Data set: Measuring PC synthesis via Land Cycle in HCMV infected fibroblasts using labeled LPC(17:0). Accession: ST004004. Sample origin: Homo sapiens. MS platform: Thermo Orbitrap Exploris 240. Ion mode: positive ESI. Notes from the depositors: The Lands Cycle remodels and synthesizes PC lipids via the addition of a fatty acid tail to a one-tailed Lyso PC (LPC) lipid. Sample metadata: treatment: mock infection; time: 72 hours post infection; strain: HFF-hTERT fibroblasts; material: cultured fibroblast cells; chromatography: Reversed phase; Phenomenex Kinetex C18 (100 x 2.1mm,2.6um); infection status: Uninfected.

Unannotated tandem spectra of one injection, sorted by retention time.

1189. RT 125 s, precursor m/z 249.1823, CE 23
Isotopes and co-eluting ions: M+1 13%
{mass=249.1825, height=1.00 / mass=200.2298, height=0.01 / mass=149.1665, height=0.01 / mass=245.7200, height=0.01 / mass=56.9654, height=0.01 / mass=117.1532, height=0.01 / mass=88.8970, height=0.01}

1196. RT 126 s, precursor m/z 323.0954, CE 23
{mass=304.9268, height=1.00 / mass=323.0948, height=0.86 / mass=308.9216, height=0.26 / mass=267.1218, height=0.18 / mass=290.9117, height=0.18 / mass=163.1121, height=0.15 / mass=202.0656, height=0.15 / mass=246.8517, height=0.11 / mass=140.1227, height=0.11 / mass=78.0366, height=0.10}

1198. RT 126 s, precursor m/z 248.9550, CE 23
{mass=248.9550, height=1.00 / mass=80.9479, height=0.06 / mass=198.0812, height=0.04 / mass=210.8924, height=0.04 / mass=105.1071, height=0.04 / mass=66.9056, height=0.03 / mass=72.9862, height=0.03 / mass=185.2245, height=0.03}

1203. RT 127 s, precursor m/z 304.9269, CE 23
{mass=291.0017, height=1.00 / mass=304.9271, height=0.11 / mass=260.9911, height=0.10 / mass=276.9859, height=0.10 / mass=275.0065, height=0.05 / mass=272.9907, height=0.05}

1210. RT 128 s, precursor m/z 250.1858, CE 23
{mass=250.1859, height=1.00 / mass=60.9622, height=0.03 / mass=90.8629, height=0.03 / mass=67.9404, height=0.02}

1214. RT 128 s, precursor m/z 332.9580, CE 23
{mass=332.9580, height=1.00 / mass=291.0020, height=0.16 / mass=305.0173, height=0.11 / mass=276.9861, height=0.09 / mass=318.9429, height=0.09 / mass=275.0076, height=0.05 / mass=303.0380, height=0.03 / mass=309.0121, height=0.02 / mass=219.7796, height=0.01 / mass=82.9448, height=0.01 / mass=56.9640, height=0.01 / mass=110.0350, height=0.01 / mass=84.0464, height=0.01 / mass=218.8802, height=0.01}

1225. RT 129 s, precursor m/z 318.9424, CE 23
{mass=305.0175, height=1.00 / mass=318.9422, height=0.49 / mass=275.0068, height=0.15 / mass=291.0013, height=0.05 / mass=276.9860, height=0.04 / mass=287.0069, height=0.03 / mass=304.9270, height=0.03 / mass=293.0178, height=0.02}

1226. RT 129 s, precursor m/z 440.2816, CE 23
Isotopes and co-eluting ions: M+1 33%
{mass=311.1295, height=1.00 / mass=425.9514, height=0.93 / mass=426.9486, height=0.41 / mass=80.9479, height=0.16 / mass=383.9061, height=0.10 / mass=323.7966, height=0.10 / mass=408.9444, height=0.09 / mass=429.9482, height=0.09 / mass=53.0110, height=0.09 / mass=71.0025, height=0.09 / mass=422.4558, height=0.09 / mass=103.1161, height=0.08 / mass=390.9073, height=0.08 / mass=60.0565, height=0.08 / mass=271.2540, height=0.08}

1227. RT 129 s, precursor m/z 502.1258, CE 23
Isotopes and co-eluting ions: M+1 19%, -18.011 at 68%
{mass=202.0658, height=1.00 / mass=470.9036, height=0.98 / mass=149.8206, height=0.80 / mass=224.0800, height=0.76 / mass=60.9818, height=0.76 / mass=212.8019, height=0.76 / mass=306.3798, height=0.74 / mass=80.9477, height=0.70}

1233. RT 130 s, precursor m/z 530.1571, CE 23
{mass=498.9330, height=1.00 / mass=80.9478, height=0.28 / mass=512.9431, height=0.19 / mass=97.1066, height=0.19 / mass=144.1025, height=0.19 / mass=388.8418, height=0.18 / mass=199.1145, height=0.17 / mass=319.9640, height=0.17 / mass=328.8694, height=0.16}

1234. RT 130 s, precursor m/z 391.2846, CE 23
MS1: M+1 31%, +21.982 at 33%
{mass=202.0901, height=1.00 / mass=63.4030, height=0.63 / mass=142.3895, height=0.63 / mass=62.4993, height=0.63 / mass=68.0406, height=0.62 / mass=90.8057, height=0.58}

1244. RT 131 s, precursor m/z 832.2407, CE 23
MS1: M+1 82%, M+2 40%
{mass=355.0699, height=1.00 / mass=299.0620, height=0.31 / mass=239.0950, height=0.20 / mass=415.0349, height=0.15 / mass=221.0850, height=0.15 / mass=281.0516, height=0.12 / mass=503.1060, height=0.09 / mass=225.0430, height=0.09 / mass=429.0886, height=0.08 / mass=151.8970, height=0.07 / mass=466.3286, height=0.07 / mass=518.0660, height=0.07 / mass=562.9023, height=0.06}

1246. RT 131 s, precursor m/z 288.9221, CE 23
{mass=90.9768, height=1.00 / mass=275.0072, height=0.81 / mass=220.9351, height=0.71 / mass=277.0048, height=0.66 / mass=103.9216, height=0.47 / mass=230.2062, height=0.44 / mass=142.9531, height=0.40 / mass=109.0749, height=0.40}

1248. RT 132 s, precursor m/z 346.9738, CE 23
{mass=346.9735, height=1.00 / mass=305.0174, height=0.70 / mass=291.0017, height=0.61 / mass=309.0118, height=0.10 / mass=332.9573, height=0.10 / mass=276.9857, height=0.07 / mass=323.0269, height=0.05 / mass=260.9914, height=0.03 / mass=202.0899, height=0.02 / mass=67.0856, height=0.02 / mass=262.9698, height=0.02 / mass=203.1090, height=0.02}

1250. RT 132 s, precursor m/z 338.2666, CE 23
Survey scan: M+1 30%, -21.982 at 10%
{mass=338.2666, height=1.00 / mass=319.9417, height=0.05 / mass=306.9248, height=0.03 / mass=305.9258, height=0.02 / mass=326.7908, height=0.02 / mass=169.8513, height=0.02 / mass=280.2047, height=0.02 / mass=102.9429, height=0.02}

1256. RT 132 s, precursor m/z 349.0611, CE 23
{mass=307.0154, height=1.00 / mass=292.9997, height=0.98 / mass=189.0499, height=0.96 / mass=308.1143, height=0.71 / mass=289.1028, height=0.56}

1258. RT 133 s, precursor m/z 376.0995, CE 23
{mass=292.0016, height=1.00 / mass=291.0022, height=0.54 / mass=277.9863, height=0.36 / mass=146.8585, height=0.16 / mass=301.9426, height=0.15 / mass=140.8848, height=0.15 / mass=121.8885, height=0.15 / mass=187.8704, height=0.14 / mass=329.2900, height=0.14 / mass=59.9635, height=0.14 / mass=211.1658, height=0.13}

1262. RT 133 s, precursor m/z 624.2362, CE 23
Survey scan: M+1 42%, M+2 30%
{mass=135.0094, height=1.00 / mass=80.9478, height=0.91 / mass=125.8300, height=0.83 / mass=300.2066, height=0.82 / mass=310.6938, height=0.74 / mass=385.9059, height=0.69 / mass=342.9977, height=0.67}

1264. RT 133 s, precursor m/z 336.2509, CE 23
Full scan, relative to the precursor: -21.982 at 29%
{mass=336.2511, height=1.00 / mass=304.9274, height=0.21 / mass=318.9431, height=0.19 / mass=322.9378, height=0.06 / mass=174.8456, height=0.05 / mass=186.0358, height=0.05 / mass=241.1107, height=0.04 / mass=116.8578, height=0.04 / mass=87.9117, height=0.04 / mass=55.9354, height=0.04 / mass=91.9812, height=0.04}

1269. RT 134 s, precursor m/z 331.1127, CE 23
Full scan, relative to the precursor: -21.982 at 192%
{mass=331.1128, height=1.00 / mass=62.9817, height=0.34 / mass=80.9479, height=0.07 / mass=290.1304, height=0.06 / mass=161.1012, height=0.05 / mass=318.2928, height=0.05 / mass=203.0701, height=0.05 / mass=111.1026, height=0.05 / mass=324.8470, height=0.05}

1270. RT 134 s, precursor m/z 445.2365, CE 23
{mass=445.2366, height=1.00 / mass=359.0280, height=0.14 / mass=80.9478, height=0.09 / mass=341.0183, height=0.08 / mass=398.2639, height=0.07 / mass=224.0325, height=0.06 / mass=401.1842, height=0.06 / mass=65.9874, height=0.06 / mass=222.2047, height=0.06 / mass=370.4232, height=0.05 / mass=82.0065, height=0.05}

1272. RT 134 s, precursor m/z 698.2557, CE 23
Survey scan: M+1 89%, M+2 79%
{mass=295.1045, height=1.00 / mass=239.0949, height=0.98 / mass=80.9478, height=0.97 / mass=369.1227, height=0.89 / mass=185.0872, height=0.62 / mass=221.0844, height=0.58 / mass=467.1101, height=0.58 / mass=545.7026, height=0.58 / mass=125.9663, height=0.53}

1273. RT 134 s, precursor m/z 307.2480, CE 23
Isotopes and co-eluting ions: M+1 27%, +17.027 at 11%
{mass=292.9987, height=1.00 / mass=274.9891, height=0.13 / mass=85.0963, height=0.10 / mass=278.9869, height=0.09 / mass=107.1243, height=0.09 / mass=125.0988, height=0.09 / mass=264.9919, height=0.09 / mass=156.9990, height=0.09 / mass=77.9431, height=0.08 / mass=126.0265, height=0.08}

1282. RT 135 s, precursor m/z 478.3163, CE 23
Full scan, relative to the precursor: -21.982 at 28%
{mass=355.6668, height=1.00 / mass=51.9465, height=0.84 / mass=118.0272, height=0.82 / mass=384.1425, height=0.80}

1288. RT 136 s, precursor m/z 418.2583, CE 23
{mass=180.9970, height=1.00 / mass=80.9481, height=0.92 / mass=302.3005, height=0.81 / mass=350.8934, height=0.80 / mass=115.0222, height=0.79}

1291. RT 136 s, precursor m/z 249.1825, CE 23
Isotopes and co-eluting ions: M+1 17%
{mass=249.1825, height=1.00 / mass=202.0658, height=0.01}

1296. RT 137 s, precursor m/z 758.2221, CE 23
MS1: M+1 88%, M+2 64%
{mass=299.0617, height=1.00 / mass=429.0883, height=0.45 / mass=503.1076, height=0.41 / mass=355.0695, height=0.38 / mass=415.0362, height=0.30 / mass=359.0280, height=0.30 / mass=281.0505, height=0.21 / mass=239.0950, height=0.19 / mass=341.0186, height=0.10 / mass=221.0850, height=0.10 / mass=225.0431, height=0.09 / mass=149.0451, height=0.08 / mass=80.9481, height=0.07 / mass=758.2302, height=0.07 / mass=295.1034, height=0.06 / mass=315.7148, height=0.04 / mass=103.9925, height=0.04 / mass=750.1964, height=0.04 / mass=244.1268, height=0.04 / mass=104.0157, height=0.04}

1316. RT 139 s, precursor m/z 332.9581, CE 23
{mass=332.9580, height=1.00 / mass=305.0173, height=0.31 / mass=291.0016, height=0.19 / mass=275.0061, height=0.13 / mass=318.9421, height=0.10 / mass=276.9860, height=0.07 / mass=303.0383, height=0.06 / mass=139.9630, height=0.02 / mass=209.0381, height=0.02 / mass=256.9962, height=0.02 / mass=193.8971, height=0.02 / mass=286.7345, height=0.02 / mass=314.3120, height=0.02}

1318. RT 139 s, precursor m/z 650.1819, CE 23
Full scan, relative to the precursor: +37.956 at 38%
{mass=80.9477, height=1.00 / mass=165.9942, height=0.83 / mass=167.8801, height=0.76 / mass=165.8853, height=0.75 / mass=553.1082, height=0.75 / mass=511.5370, height=0.74 / mass=164.9403, height=0.73 / mass=169.8439, height=0.70 / mass=569.9285, height=0.69 / mass=205.9365, height=0.66}

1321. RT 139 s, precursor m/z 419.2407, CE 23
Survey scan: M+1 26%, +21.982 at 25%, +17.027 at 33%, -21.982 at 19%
{mass=419.2402, height=1.00 / mass=80.9479, height=0.02 / mass=143.6104, height=0.02 / mass=88.3860, height=0.02 / mass=155.7571, height=0.02 / mass=184.2832, height=0.02 / mass=64.4434, height=0.02 / mass=196.0479, height=0.02}
